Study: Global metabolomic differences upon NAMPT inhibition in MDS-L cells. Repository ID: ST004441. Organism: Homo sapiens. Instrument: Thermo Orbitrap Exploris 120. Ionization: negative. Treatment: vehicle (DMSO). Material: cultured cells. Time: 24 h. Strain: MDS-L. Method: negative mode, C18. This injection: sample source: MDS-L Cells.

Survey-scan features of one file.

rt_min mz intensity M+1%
0.77 836.950 2.0e5 -
0.77 486.974 1.7e5 -
0.77 634.911 1.4e5 -
0.77 960.964 2.1e5 -
0.77 673.953 2.1e5 -
0.77 902.922 1.7e5 -
0.77 820.920 1.6e5 -
0.77 672.945 1.5e5 -
0.77 456.972 1.4e5 -
0.77 784.938 1.4e5 -
0.77 773.999 1.3e5 -
0.77 707.989 9.9e4 -
0.78 644.974 3.5e5 -
0.78 637.967 2.6e5 -
0.78 726.977 2.4e5 -
0.78 708.948 2.3e5 -
0.78 772.952 2.1e5 -
0.78 838.002 2.0e5 -
0.78 738.915 1.4e5 -
0.78 644.934 1.3e5 -
0.78 697.957 3.3e5 -
0.78 685.976 3.2e5 -
0.78 603.973 3.1e5 -
0.78 719.970 2.5e5 -
0.78 767.979 2.4e5 -
0.78 808.981 2.3e5 -
0.78 788.971 1.9e5 -
0.78 894.934 1.9e5 -
0.78 414.007 1.7e5 -
0.78 947.032 1.5e5 -
0.78 722.941 1.4e5 -
0.78 582.967 1.2e5 -
0.79 577.010 2.8e5 -
0.79 720.011 2.2e5 -
0.79 621.025 1.8e5 -
0.79 801.973 1.7e5 -
0.79 524.005 1.7e5 -
0.79 322.001 1.4e5 -
0.79 808.941 1.4e5 -
0.79 553.012 1.1e5 -
0.79 404.004 3.0e5 -
0.79 865.029 2.6e5 -
0.79 652.962 2.2e5 -
0.79 569.005 2.1e5 -
0.79 398.987 2.0e5 -
0.79 385.008 1.9e5 -
0.79 816.969 1.9e5 -
0.79 562.971 1.7e5 -
0.79 303.005 1.6e5 -
0.79 693.963 1.2e5 -
0.79 390.034 1.2e5 -
0.79 579.966 3.4e5 -
0.79 161.046 3.2e5 -
0.79 75.009 2.7e5 -
0.79 264.016 2.6e5 -
0.79 822.961 2.5e5 -
0.79 802.953 2.3e5 -
0.79 630.960 2.3e5 -
0.79 600.971 2.3e5 -
0.79 238.994 2.2e5 -
0.79 731.033 2.1e5 -
0.79 182.013 2.1e5 -
0.79 121.030 2.0e5 -
0.79 784.029 1.7e5 -
0.79 669.983 1.5e5 -
0.79 621.470 1.5e5 -
0.79 777.967 1.5e5 -
0.79 813.954 1.5e5 -
0.79 613.960 1.5e5 -
0.79 744.474 1.4e5 -
0.79 870.942 1.3e5 -
0.79 645.016 9.4e4 -
0.80 830.952 3.4e5 -
0.80 682.973 2.6e5 -
0.80 598.955 2.3e5 -
0.80 751.482 2.3e5 -
0.80 664.942 2.1e5 -
0.80 404.998 2.1e5 -
0.80 710.958 2.1e5 -
0.80 606.999 2.0e5 -
0.80 510.980 2.0e5 -
0.80 609.489 1.7e5 -
0.80 811.951 1.5e5 -
0.80 770.948 1.5e5 -
0.80 899.014 1.4e5 -
0.80 845.944 1.3e5 -
0.80 717.998 1.2e5 -
0.80 180.067 2.9e5 -
0.80 567.986 2.9e5 -
0.80 690.950 2.7e5 -
0.80 828.990 2.5e5 -
0.80 832.983 2.5e5 -
0.80 738.959 2.3e5 -
0.80 755.954 2.1e5 -
0.80 546.962 2.0e5 -
0.80 720.950 2.0e5 -
0.80 198.075 1.9e5 -
0.80 862.984 1.7e5 -
0.80 837.956 1.6e5 -
0.80 615.953 1.6e5 -
